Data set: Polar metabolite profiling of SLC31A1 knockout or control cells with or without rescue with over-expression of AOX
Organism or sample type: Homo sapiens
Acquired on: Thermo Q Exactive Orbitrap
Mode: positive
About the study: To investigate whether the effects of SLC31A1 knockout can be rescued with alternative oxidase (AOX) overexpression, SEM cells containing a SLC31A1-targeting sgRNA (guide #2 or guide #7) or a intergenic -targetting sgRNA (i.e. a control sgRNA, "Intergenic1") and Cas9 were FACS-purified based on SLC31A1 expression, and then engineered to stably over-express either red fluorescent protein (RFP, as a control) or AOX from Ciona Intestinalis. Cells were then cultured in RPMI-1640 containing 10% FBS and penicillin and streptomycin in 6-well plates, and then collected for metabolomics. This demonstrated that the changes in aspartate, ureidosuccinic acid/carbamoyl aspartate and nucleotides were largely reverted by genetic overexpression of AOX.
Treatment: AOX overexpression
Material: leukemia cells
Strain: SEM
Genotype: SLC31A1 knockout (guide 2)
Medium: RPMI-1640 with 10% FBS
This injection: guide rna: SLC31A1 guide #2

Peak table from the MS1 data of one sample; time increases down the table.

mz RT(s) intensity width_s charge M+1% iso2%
396.112 601 9.7e4 64 - - -
183.077 601 9.4e4 18 - - -
137.035 601 9.2e4 23 - - -
168.085 601 8.9e4 25 - - -
415.083 601 8.7e4 21 - - -
154.044 601 8.6e4 21 - - -
227.066 601 8.4e4 25 - - -
126.055 601 8.3e4 30 - - -
574.159 601 8.2e4 75 - - -
422.140 601 8.1e4 57 - - -
187.071 601 8.1e4 17 - - -
177.066 601 8.0e4 17 - - -
371.059 601 7.9e4 17 - - -
420.084 601 7.8e4 12 - - -
146.980 601 7.2e4 97 - - -
141.139 601 7.1e4 128 - - -
324.058 601 7.0e4 7 - - -
193.061 601 6.8e4 10 - - -
309.226 601 6.1e4 183 - - -
229.129 601 6.1e4 21 - - -
374.107 601 5.9e4 36 - - -
309.092 601 5.1e4 17 - - -
658.024 603 1.0e5 15 - - -
365.105 603 7.8e4 18 - - -
379.133 603 7.8e4 30 - - -
318.081 603 6.5e4 86 - - -
142.050 603 6.0e4 73 - - -
267.145 603 5.8e4 12 - - -
145.061 603 5.8e4 27 - - -
386.118 604 2.6e5 12 - - -
361.115 604 1.3e5 23 - - -
439.019 604 1.2e5 14 - - -
351.042 604 1.1e5 12 - - -
226.056 604 1.1e5 9 - - -
249.045 606 2.0e5 15 - - -
310.124 606 9.0e4 14 - - -
359.069 606 5.8e4 14 - - -
170.045 606 5.4e4 14 - - -
313.052 606 4.3e4 8 - - -
229.199 606 4.2e4 35 - - -
132.102 606 3.7e4 17 - - -
248.076 607 3.0e5 20 - - -
444.134 607 2.5e5 47 - - -
183.124 607 1.7e5 57 - - -
194.118 607 1.5e5 495 - - -
262.103 607 1.3e5 29 - - -
209.003 607 9.0e4 20 - - -
425.092 607 5.2e4 23 - - -
115.123 607 5.1e4 223 - - -
412.108 607 4.7e4 11 - - -
84.064 607 4.1e4 9 - - -
276.090 609 1.8e5 54 - - -
358.097 609 1.7e5 27 - - -
204.050 609 1.2e5 17 - - -
595.112 609 9.0e4 17 - - -
335.096 609 8.6e4 45 - - -
381.042 609 7.2e4 24 - - -
444.378 609 5.7e4 29 - - -
350.107 609 5.6e4 78 - - -
154.050 609 4.9e4 58 - - -
192.087 609 4.0e4 11 - - -
335.058 609 3.5e4 12 - - -
349.053 610 2.2e5 14 - - -
137.046 610 1.5e5 15 - - -
285.155 610 3.7e4 15 - - -
171.040 612 9.5e4 30 - - -
315.070 612 4.3e4 14 - - -
390.063 612 3.9e4 15 - - -
146.045 612 3.3e4 9 - - -
363.053 613 1.5e5 23 - - -
246.061 613 1.5e5 45 - - -
290.098 613 1.1e5 42 - - -
353.107 613 1.1e5 38 - - -
418.096 613 7.9e4 38 - - -
332.144 613 4.2e4 9 - - -
290.269 613 3.8e4 8 - - -
314.108 615 2.6e5 42 - - -
433.094 615 1.9e5 38 - - -
221.077 615 1.4e5 14 - - -
401.070 615 1.3e5 20 - - -
250.056 615 4.5e4 20 - - -
206.114 615 4.0e4 11 - - -
531.157 615 3.6e4 12 - - -
160.133 615 3.6e4 14 - - -
529.082 616 5.7e4 30 - - -
328.087 616 4.6e4 17 - - -
207.124 616 3.6e4 12 - - -
391.086 618 3.2e5 36 1 17 -
314.134 618 1.7e5 94 - - -
207.061 618 8.7e4 29 - - -
404.128 618 8.5e4 78 - - -
255.109 618 7.0e4 38 - - -
388.144 618 5.6e4 24 - - -
482.113 620 8.0e4 17 - - -
346.039 620 6.9e4 8 - - -
154.098 621 3.0e5 39 - - -
172.024 621 1.9e5 23 - - -
390.102 621 1.2e5 62 - - -
314.074 621 8.2e4 17 - - -
488.003 621 4.1e4 9 - - -
480.133 621 3.6e4 14 - - -
263.124 623 3.4e5 14 - - -
243.026 623 1.1e5 15 - - -
405.112 623 9.8e4 59 - - -
360.054 623 6.7e4 27 - - -
112.050 623 6.7e4 12 - - -
868.131 623 6.7e4 11 - - -
340.104 623 4.7e4 14 - - -
297.060 623 4.2e4 30 - - -
374.118 623 3.2e4 9 - - -
348.073 624 1.6e5 24 - - -
248.087 624 7.7e4 17 - - -
183.040 624 6.1e4 9 - - -
357.055 624 5.5e4 9 - - -
283.018 624 5.5e4 11 - - -
409.111 624 4.9e4 14 - - -
385.026 624 4.8e4 9 - - -
392.129 624 4.0e4 14 - - -
258.080 624 3.8e4 12 - - -
484.129 626 1.3e5 24 - - -
474.098 626 5.9e4 15 - - -
170.092 626 4.5e4 11 - - -
369.052 627 3.3e5 17 - - -
489.084 627 1.0e5 17 - - -
190.082 627 7.4e4 29 - - -
618.147 627 5.4e4 11 - - -
290.146 627 4.8e4 8 - - -
430.106 629 1.4e5 26 - - -
440.102 629 7.8e4 30 - - -
386.093 629 6.5e4 30 - - -
540.156 629 5.3e4 23 - - -
478.061 629 5.1e4 6 - - -
178.071 629 3.8e4 12 - - -
347.058 630 3.8e5 17 - - -
223.075 630 2.3e5 14 - - -
408.112 630 1.8e5 59 - - -
345.042 630 1.6e5 15 - - -
273.072 630 1.4e5 24 - - -
317.047 630 9.2e4 26 - - -
245.077 630 9.0e4 29 - - -
378.102 630 7.9e4 82 - - -
449.103 630 7.7e4 58 - - -
387.102 630 7.2e4 50 - - -
354.102 630 6.6e4 39 - - -
377.070 630 6.3e4 116 - - -
301.065 630 6.1e4 51 - - -
421.108 630 5.9e4 68 - - -
234.061 630 5.1e4 11 - - -
368.099 630 5.1e4 29 - - -
294.129 630 4.7e4 24 - - -
184.181 630 4.7e4 30 - - -
490.140 630 4.5e4 11 - - -
375.149 630 4.1e4 11 - - -
323.060 630 4.1e4 9 - - -
385.086 630 4.1e4 9 - - -
72.081 630 3.5e4 12 - - -
266.087 632 3.8e5 80 - - -
417.113 632 1.9e5 15 - - -
289.054 632 1.8e5 64 - - -
184.048 632 1.7e5 14 - - -
259.045 632 1.6e5 27 - - -
370.133 632 1.5e5 11 - - -
285.071 632 1.4e5 29 - - -
431.078 632 1.3e5 39 - - -
209.077 632 1.1e5 30 - - -
415.084 632 9.7e4 17 - - -
447.135 632 7.5e4 27 - - -
363.032 632 7.4e4 14 - - -
331.065 632 6.6e4 49 - - -
476.114 632 6.4e4 23 - - -
402.112 632 6.4e4 36 - - -
466.130 632 5.1e4 73 - - -
389.129 632 4.8e4 8 - - -
386.079 632 4.6e4 26 - - -
505.118 632 4.2e4 18 - - -
403.097 632 3.6e4 9 - - -
227.055 633 2.2e5 15 - - -
442.118 633 1.6e5 58 - - -
171.005 633 1.2e5 12 - - -
412.096 633 7.5e4 42 - - -
287.039 633 7.0e4 38 - - -
295.084 633 6.0e4 44 - - -
286.055 633 6.0e4 45 - - -
421.095 633 5.2e4 35 - - -
453.086 633 5.0e4 18 - - -
598.141 633 4.0e4 8 - - -
322.076 635 3.6e5 29 - - -
367.097 635 3.4e5 59 - - -
261.071 635 3.0e5 14 - - -
426.123 635 2.3e5 78 - - -
274.056 635 2.0e5 23 - - -
305.049 635 2.0e5 23 - - -
348.055 635 1.7e5 20 - - -
263.076 635 1.7e5 47 - - -
424.107 635 1.3e5 70 - - -
373.075 635 1.2e5 70 - - -
301.053 635 1.0e5 53 - - -
271.044 635 1.0e5 29 - - -
389.069 635 8.2e4 127 - - -
388.086 635 6.4e4 88 - - -
